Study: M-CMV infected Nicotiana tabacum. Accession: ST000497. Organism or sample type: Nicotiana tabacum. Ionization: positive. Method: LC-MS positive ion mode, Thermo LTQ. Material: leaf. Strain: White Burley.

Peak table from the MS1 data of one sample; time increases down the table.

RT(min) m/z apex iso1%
6.24 872.7 1.9e4 -
6.24 819.7 1.8e4 -
6.24 942.3 1.4e4 -
6.24 984.5 1.2e4 -
6.25 885.7 6.3e4 -
6.25 874.7 5.5e4 -
6.25 846.5 4.1e4 45
6.25 834.6 2.6e4 65
6.25 852.0 2.5e4 -
6.25 710.8 2.5e4 -
6.25 949.6 1.9e4 89
6.25 744.5 1.8e4 49
6.25 747.8 1.7e4 -
6.25 664.3 1.7e4 -
6.25 844.6 1.5e4 -
6.25 924.4 1.4e4 -
6.25 821.5 1.4e4 -
6.25 758.7 1.3e4 -
6.25 860.8 1.3e4 -
6.25 911.3 1.3e4 -
6.26 773.8 6.1e4 63
6.26 742.4 4.5e4 42
6.26 640.5 3.1e4 -
6.26 902.7 2.8e4 -
6.26 888.8 2.7e4 -
6.26 196.1 2.1e4 -
6.26 802.4 1.4e4 -
6.26 239.7 1.4e4 -
6.26 861.7 1.4e4 -
6.26 684.5 1.4e4 -
6.26 894.7 1.2e4 79
6.26 848.7 4.6e4 -
6.26 394.6 4.1e4 -
6.26 882.3 3.3e4 -
6.26 852.5 3.1e4 82
6.26 878.5 2.2e4 -
6.26 303.6 2.0e4 -
6.26 937.7 1.8e4 50
6.26 369.5 1.4e4 -
6.26 893.5 1.3e4 -
6.27 666.4 5.2e4 68
6.27 886.8 5.2e4 -
6.27 702.5 3.7e4 55
6.27 810.7 2.6e4 -
6.27 642.4 2.3e4 52
6.27 818.6 2.2e4 -
6.27 638.5 1.8e4 -
6.27 627.9 1.6e4 -
6.27 332.2 1.5e4 -
6.28 780.7 7.0e4 62
6.28 828.8 2.1e4 -
6.28 914.7 2.1e4 -
6.28 835.8 1.9e4 -
6.28 826.6 1.4e4 -
6.29 766.3 7.0e4 -
6.29 905.2 3.4e4 -
6.29 903.5 3.1e4 -
6.29 834.0 2.2e4 -
6.29 839.7 2.0e4 -
6.29 907.1 2.0e4 -
6.29 698.1 2.0e4 -
6.29 788.8 1.6e4 -
6.29 876.1 1.6e4 -
6.29 884.7 1.4e4 -
6.29 828.2 1.4e4 -
6.29 856.3 1.3e4 -
6.30 862.3 2.0e4 -
6.30 141.1 1.8e4 -
6.30 617.9 1.6e4 -
6.30 615.7 1.4e4 -
6.30 883.2 1.3e4 -
6.31 301.2 2.3e4 -
6.31 286.2 1.7e4 -
6.31 207.1 1.7e4 -
6.31 599.2 1.6e4 -
6.31 376.3 1.5e4 -
6.31 616.6 1.3e4 -
6.32 219.1 1.7e4 -
6.33 200.9 5.6e4 -
6.33 165.0 3.5e4 -
6.33 324.4 1.3e4 -
6.34 203.1 4.1e4 -
6.34 94.2 3.1e4 -
6.35 302.1 1.4e4 -
6.36 189.1 1.5e4 -
6.36 287.0 3.2e4 -
6.38 297.0 1.3e4 -
6.39 204.1 6.4e4 -
6.39 105.1 4.3e4 -
6.39 294.3 1.5e4 -
6.39 86.2 1.4e4 -
6.39 298.0 1.4e4 -
6.39 295.1 3.8e4 -
6.39 194.0 3.3e4 -
6.39 220.1 1.8e4 -
6.40 394.7 2.2e4 -
6.41 295.9 3.8e4 -
6.41 305.1 2.6e4 -
6.41 188.0 2.4e4 -
6.41 80.2 1.5e4 -
